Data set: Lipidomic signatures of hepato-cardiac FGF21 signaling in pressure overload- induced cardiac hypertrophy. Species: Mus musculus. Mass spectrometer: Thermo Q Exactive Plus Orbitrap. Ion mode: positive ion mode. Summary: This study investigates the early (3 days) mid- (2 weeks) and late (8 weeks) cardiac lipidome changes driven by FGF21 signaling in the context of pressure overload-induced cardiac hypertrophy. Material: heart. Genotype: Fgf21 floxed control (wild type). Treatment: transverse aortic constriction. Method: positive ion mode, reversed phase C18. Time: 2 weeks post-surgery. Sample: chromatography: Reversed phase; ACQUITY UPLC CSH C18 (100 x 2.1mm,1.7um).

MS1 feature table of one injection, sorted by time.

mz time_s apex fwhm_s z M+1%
944.901 1035 6.3e5 5 1 66
1000.927 1035 5.4e5 7 1 84
619.603 1035 3.8e5 5 - -
934.917 1035 3.7e5 4 1 73
986.948 1035 2.3e5 5 1 74
962.947 1035 2.3e5 5 1 63
976.963 1035 2.2e5 4 1 71
1028.994 1035 1.1e5 5 1 77
593.587 1036 3.5e5 4 - -
866.854 1036 2.8e5 4 - -
1086.025 1037 1.1e5 12 - -
1040.959 1038 1.8e5 5 1 84
988.927 1039 1.6e6 6 1 69
1030.975 1039 6.3e5 6 1 74
1073.021 1039 3.7e5 6 1 71
993.883 1039 1.3e5 5 1 71
962.912 1040 1.3e6 4 1 63
1014.943 1040 8.2e5 8 1 73
1004.960 1040 5.0e5 4 1 70
936.896 1040 3.9e5 5 1 67
1059.005 1040 3.8e5 6 1 71
1056.991 1040 3.1e5 9 1 71
1047.006 1040 3.1e5 4 1 68
1099.037 1040 2.2e5 7 1 61
1085.021 1040 1.6e5 11 - -
978.944 1040 1.6e5 4 1 74
862.859 1041 3.1e5 5 1 59
950.912 1045 1.2e5 6 1 74
946.917 1046 3.4e5 5 1 61
1002.943 1046 2.7e5 6 1 75
976.927 1046 2.3e5 5 1 64
988.964 1046 1.5e5 5 1 78
1016.994 1046 7.9e4 3 - -
972.932 1047 1.4e5 5 1 90
647.634 1047 1.4e5 3 - -
1028.959 1047 1.2e5 6 1 74
1004.995 1047 1.1e5 3 - -
1195.125 1048 1.8e6 5 1 95
920.901 1048 3.7e5 4 1 65
962.948 1048 1.9e5 3 - -
990.978 1048 1.3e5 3 - -
1087.037 1050 8.1e4 10 1 93
1069.994 1050 7.0e4 6 - -
1016.959 1051 4.2e5 6 1 73
1042.974 1051 1.7e5 7 1 81
1059.007 1051 1.7e5 5 1 80
1101.053 1051 1.0e5 5 - -
1085.023 1051 7.0e4 6 - -
990.943 1052 3.2e5 4 1 80
1032.991 1052 1.6e5 4 - -
964.927 1053 1.4e5 5 1 66
890.890 1054 6.6e5 3 1 59
1030.974 1056 9.3e4 5 - -
1109.022 1059 1.6e5 4 1 75
974.948 1059 7.2e4 5 - -
948.932 1059 1.0e5 3 - -
1277.167 1060 3.6e5 4 1 98
444.332 1061 1.2e5 168 - -
476.285 1061 8.0e4 130 - -
332.209 1061 7.1e4 96 - -
1097.021 1062 3.6e5 4 1 73
390.285 1062 2.5e5 184 - -
1044.989 1062 1.9e5 4 1 82
418.316 1062 9.1e4 144 - -
779.594 1062 8.8e4 25 - -
195.102 1062 6.9e4 122 - -
1071.005 1063 1.7e5 6 1 86
1123.037 1064 8.8e5 4 1 83
1166.088 1064 2.9e5 4 1 50
1193.115 1064 2.3e5 4 - -
1207.131 1064 2.0e5 4 - -
1149.053 1065 8.0e4 3 1 99
1111.037 1068 2.0e5 3 1 76
1085.021 1069 9.0e4 4 - -
1125.053 1073 1.1e6 4 1 78
1167.101 1073 3.5e5 4 - -
1195.130 1073 3.1e5 4 - -
1209.147 1073 2.7e5 3 1 85
1073.021 1073 1.1e5 5 - -
414.321 1073 9.6e4 151 - -
1151.069 1074 7.0e5 4 1 77
1099.038 1074 4.3e5 5 1 71
1141.085 1074 1.3e5 4 - -
1183.131 1074 1.1e5 5 - -
1139.069 1079 2.1e5 3 1 79
1113.054 1079 1.2e5 4 1 81
1291.183 1079 2.4e5 3 1 100
1101.053 1083 1.8e5 3 1 93
1169.117 1083 1.7e5 4 1 88
1211.162 1083 1.1e5 5 1 89
529.414 1083 1.1e5 148 - -
1153.084 1084 8.1e5 3 1 84
1127.069 1084 4.7e5 4 1 78
1195.132 1084 3.2e5 3 1 78
1223.162 1084 2.2e5 3 1 81
1237.178 1084 2.0e5 3 1 87
1179.100 1084 2.1e5 4 1 86
722.528 1085 2.8e5 190 - -
562.403 1085 7.4e4 111 - -
160.086 1087 7.3e4 58 - -
658.511 1089 8.4e4 136 - -
1155.100 1092 3.2e5 5 1 88
1129.084 1092 1.9e5 3 1 72
1197.148 1092 1.3e5 4 1 78
1225.175 1092 1.1e5 3 1 68
450.358 1092 1.1e5 136 - -
432.332 1092 9.7e4 158 - -
1239.193 1092 7.8e4 3 - -
1181.116 1093 3.4e5 4 1 82
1223.163 1093 1.1e5 3 - -
1207.131 1094 1.1e5 3 - -
736.543 1094 8.5e4 137 - -
402.285 1097 2.9e5 212 - -
376.233 1097 2.0e5 235 - -
723.531 1097 1.4e5 151 - -
488.322 1097 1.6e5 209 - -
422.270 1097 6.9e4 50 - -
766.581 1101 2.2e5 226 - -
573.440 1101 1.0e5 147 - -
1183.131 1101 1.6e5 4 1 86
1209.147 1101 1.4e5 3 1 101
487.359 1106 8.2e4 131 - -
660.490 1107 2.4e5 226 - -
476.358 1107 7.9e4 113 - -
462.342 1107 9.0e4 149 - -
209.117 1107 7.4e4 137 - -
372.347 1108 8.5e4 137 - -
219.138 1108 7.7e4 136 - -
488.358 1109 1.2e5 168 - -
372.238 1109 1.1e5 166 - -
348.201 1110 7.8e4 127 - -
570.458 1111 1.5e5 187 1 32
530.369 1111 9.4e4 144 - -
392.287 1111 9.1e4 136 - -
678.479 1111 8.7e4 136 - -
496.421 1112 1.2e5 167 - -
378.212 1112 8.6e4 146 - -
517.336 1112 8.3e4 124 - -
260.149 1112 6.9e4 121 - -
486.306 1112 6.9e4 112 - -
400.269 1113 1.8e5 185 - -
502.337 1113 1.7e5 182 - -
362.253 1114 2.3e5 156 - -
370.258 1114 1.5e5 167 - -
346.258 1114 1.0e5 160 - -
422.384 1114 8.3e4 124 - -
433.299 1114 7.8e4 124 - -
534.328 1114 7.4e4 121 - -
408.253 1114 7.0e4 102 - -
444.295 1114 1.8e5 211 - -
530.443 1114 1.6e5 123 - -
786.701 1114 9.0e4 139 - -
752.566 1115 3.0e5 173 - -
378.248 1115 1.8e5 233 - -
614.484 1115 1.2e5 165 - -
478.389 1116 3.0e5 156 - -
380.264 1116 1.0e5 146 - -
459.362 1116 8.4e4 74 - -
436.285 1116 6.9e4 64 - -
634.453 1117 1.1e5 165 - -
358.222 1117 9.0e4 156 - -
304.212 1117 7.8e4 147 - -
227.200 1117 7.5e4 123 - -
512.504 1117 7.0e4 119 - -
476.322 1118 2.2e5 226 - -
258.279 1118 1.9e5 240 - -
546.400 1118 1.7e5 167 - -
676.672 1118 7.3e4 134 - -
252.228 1118 2.5e5 125 - -
500.371 1118 2.0e5 212 - -
458.311 1118 1.5e5 168 - -
556.442 1118 1.1e5 154 - -
374.290 1118 9.5e4 154 - -
244.191 1118 8.4e4 141 - -
546.364 1119 1.0e5 151 - -
486.356 1120 3.3e5 206 - -
342.227 1120 1.2e5 170 - -
516.428 1121 3.0e5 138 - -
590.427 1121 1.5e5 154 - -
350.253 1122 7.4e4 100 - -
458.275 1122 6.9e4 42 - -
487.393 1123 7.4e5 124 - -
485.388 1123 1.0e5 139 - -
374.217 1123 8.5e4 137 - -
584.474 1123 8.4e4 131 - -
400.306 1123 8.6e4 137 - -
288.253 1123 7.6e4 112 - -
404.264 1124 3.1e5 211 - -
486.343 1124 1.2e5 170 - -
211.133 1124 1.2e5 170 - -
384.274 1124 1.0e5 149 - -
560.379 1124 8.7e4 151 - -
428.337 1125 8.0e4 136 - -
151.112 1125 6.9e4 113 - -
238.212 1126 2.5e5 125 - -
376.269 1126 2.0e5 217 - -
430.316 1126 1.6e5 212 - -
329.247 1126 1.3e5 124 - -
181.122 1126 9.1e4 139 - -
165.091 1126 9.0e4 137 - -
240.228 1126 8.3e4 107 - -
764.575 1127 1.6e6 156 - -
318.315 1127 2.1e5 224 - -
428.301 1127 1.2e5 167 - -
543.456 1127 9.8e4 98 - -
472.356 1127 9.6e4 88 - -
562.359 1127 8.7e4 136 - -
661.493 1127 8.5e4 136 - -
446.348 1127 7.6e4 107 - -
255.159 1127 7.6e4 112 - -
544.385 1127 7.3e4 117 - -
501.409 1127 1.0e6 124 1 32
515.424 1127 9.0e5 125 - -
572.437 1127 3.7e5 156 - -
432.295 1127 3.2e5 211 - -
473.377 1127 3.1e5 106 - -
446.311 1127 3.1e5 187 - -
374.253 1127 2.9e5 219 - -
647.459 1127 2.2e5 139 1 45
344.243 1127 2.1e5 222 - -
168.102 1127 1.6e5 151 - -
408.295 1127 1.4e5 170 - -
266.244 1127 1.4e5 115 - -
227.128 1127 1.1e5 152 - -
155.107 1127 8.5e4 124 - -
256.263 1127 7.7e4 128 - -
336.201 1127 7.6e4 134 - -
441.372 1127 7.5e4 65 - -
540.535 1127 7.5e4 128 - -
253.143 1127 7.2e4 122 - -
440.358 1128 3.6e5 241 1 25
488.396 1128 2.5e5 124 - -
460.327 1128 2.1e5 168 - -
315.231 1128 1.9e5 110 - -
226.180 1128 1.9e5 177 - -
404.300 1128 1.5e5 199 - -
339.345 1128 1.1e5 73 - -
455.388 1128 8.5e4 82 - -
388.306 1128 7.6e4 122 - -
604.406 1128 7.2e4 110 - -
484.384 1129 3.7e5 239 - -
490.337 1129 2.3e5 221 - -
369.428 1129 1.9e5 230 - -
504.353 1129 1.8e5 207 - -
534.364 1129 1.1e5 151 - -
501.400 1129 8.5e4 110 - -
458.341 1129 8.3e4 73 - -
171.101 1129 8.0e4 125 - -
318.227 1129 7.8e4 137 - -
699.596 1129 7.4e4 62 - -
211.193 1130 1.3e6 125 1 12
529.440 1130 4.0e5 124 - -
616.463 1130 3.2e5 176 1 33
516.332 1130 2.4e5 167 - -
474.380 1130 1.2e5 103 - -
532.348 1130 1.2e5 151 - -
414.285 1130 1.2e5 152 - -
590.390 1130 7.6e4 124 - -
548.343 1130 7.5e4 121 - -
197.117 1130 7.4e4 127 - -
406.244 1130 7.1e4 104 - -
338.341 1131 4.2e5 87 - -
358.259 1131 2.0e5 183 - -
320.206 1131 1.5e5 166 - -
290.159 1131 1.3e5 168 - -
492.353 1131 1.0e5 152 - -
479.393 1131 1.0e5 140 - -
396.456 1131 9.4e4 156 - -
237.148 1131 8.9e4 139 - -
384.347 1131 7.1e4 124 - -
227.206 1132 4.6e5 125 1 14
418.280 1132 3.4e5 209 - -
372.274 1132 1.6e5 220 - -
356.243 1132 1.4e5 183 - -
492.405 1132 1.3e5 153 - -
500.322 1132 8.6e4 139 - -
371.101 1132 8.6e4 12 - -
236.164 1132 8.2e4 144 - -
564.375 1132 8.1e4 139 - -
578.390 1132 7.6e4 133 - -
392.228 1132 7.3e4 124 - -
424.487 1133 6.2e5 224 - -
416.300 1133 2.2e5 220 - -
392.264 1133 1.9e5 221 - -
474.343 1133 1.6e5 182 - -
518.369 1133 1.2e5 151 - -
540.447 1133 1.2e5 152 - -
445.120 1133 1.0e5 13 - -
193.122 1133 9.8e4 153 - -
508.348 1133 9.1e4 151 - -
250.144 1133 7.8e4 130 - -
506.421 1133 7.0e4 93 - -
386.290 1133 1.3e5 171 - -
516.353 1133 1.1e5 151 - -
263.081 1133 1.0e5 34 - -
308.185 1133 7.3e4 135 - -
239.225 1134 5.9e5 123 - -
448.327 1134 1.7e5 168 - -
153.091 1134 1.4e5 179 - -
419.283 1134 7.4e4 113 - -
225.209 1135 1.4e6 124 1 13
765.578 1135 8.7e5 156 - -
528.411 1135 3.6e5 158 - -
241.222 1135 1.9e5 123 - -
548.380 1135 1.1e5 154 - -
576.375 1135 1.1e5 151 - -
490.301 1135 1.0e5 154 - -
600.469 1135 9.9e4 137 - -
792.570 1135 9.4e4 122 - -
500.359 1135 7.4e4 110 - -
329.105 1135 7.4e4 24 - -
502.316 1136 5.9e5 188 - -
704.516 1136 2.0e5 247 1 45
748.542 1136 1.4e5 164 - -
466.410 1136 7.6e4 115 - -
167.118 1137 3.6e5 220 - -
187.144 1137 7.1e4 128 - -
346.310 1138 9.5e5 5 1 22
368.425 1138 7.1e5 226 - -
348.326 1138 3.7e5 6 - -
286.310 1138 2.6e5 211 - -
230.248 1138 2.6e5 232 - -
429.289 1138 1.8e5 6 - -
443.305 1138 1.7e5 11 - -
346.347 1138 1.4e5 154 - -
343.295 1138 1.2e5 3 - -
169.133 1138 1.1e5 145 - -
185.165 1138 1.1e5 20 - -
272.258 1138 1.1e5 156 - -
415.273 1138 1.0e5 11 - -
245.165 1138 9.7e4 141 - -
246.243 1138 8.8e4 166 - -
457.320 1138 8.8e4 5 - -
157.170 1138 8.3e4 23 - -
486.503 1139 9.1e5 5 1 36
514.535 1139 8.9e5 6 1 37
458.472 1139 6.9e5 5 1 31
473.264 1139 4.9e5 5 1 30
374.341 1139 4.6e5 5 - -
242.284 1139 3.3e5 178 1 15
180.102 1139 2.8e5 7 - -
542.566 1139 2.6e5 8 1 45
228.105 1139 2.6e5 59 - -
176.128 1139 2.5e5 12 - -
326.378 1139 2.4e5 5 - -
270.315 1139 2.3e5 168 - -
298.346 1139 1.9e5 6 - -
376.357 1139 1.6e5 5 - -
550.629 1139 1.4e5 156 1 39
276.268 1139 8.5e4 3 - -
342.248 1139 8.2e4 7 - -
298.222 1139 7.7e4 18 - -
400.378 1139 7.3e4 131 - -
284.331 1139 3.4e5 6 - -
164.128 1139 2.9e5 12 - -
228.268 1139 2.2e5 6 - -
365.105 1139 1.7e5 5 - -
256.300 1139 1.4e5 19 - -
251.196 1139 1.3e5 5 - -
251.233 1139 9.3e4 5 - -
312.362 1139 7.6e4 8 - -
202.192 1141 1.3e6 6 - -
231.218 1141 1.1e6 6 - -
261.228 1141 7.3e5 6 - -
262.249 1141 6.8e5 5 - -
210.197 1141 2.6e5 12 - -
273.228 1141 2.6e5 6 - -
267.228 1141 2.1e5 9 - -
197.176 1141 2.0e5 6 - -
243.942 1141 1.9e5 18 - -
261.131 1141 1.0e5 24 - -
258.098 1141 6.9e4 5 - -
430.914 1143 9.3e5 10 1 8
362.926 1143 7.2e5 9 1 6
498.902 1143 6.0e5 8 1 7
566.890 1143 5.3e5 8 1 8
702.865 1143 3.7e5 8 - -
634.877 1143 3.7e5 8 - -
770.852 1143 2.4e5 7 - -
208.087 1143 2.4e5 8 - -
216.923 1143 2.3e5 13 - -
157.109 1143 2.3e5 10 - -
838.840 1143 1.9e5 8 - -
160.181 1143 1.7e5 7 - -
242.925 1143 1.6e5 11 - -
210.085 1143 1.2e5 8 - -
556.861 1143 1.1e5 8 - -
446.888 1143 1.0e5 8 - -
378.900 1143 9.5e4 8 - -
906.827 1143 9.2e4 8 - -
692.836 1143 7.9e4 8 - -
162.160 1143 7.4e4 7 - -
157.134 1143 7.4e4 11 - -
974.815 1143 7.0e4 6 - -
174.160 1144 2.2e5 10 - -
608.878 1144 1.5e5 8 - -
164.921 1144 1.0e5 24 - -
540.891 1144 9.7e4 10 - -
345.898 1144 7.0e4 29 - -
295.957 1146 8.8e4 11 - -
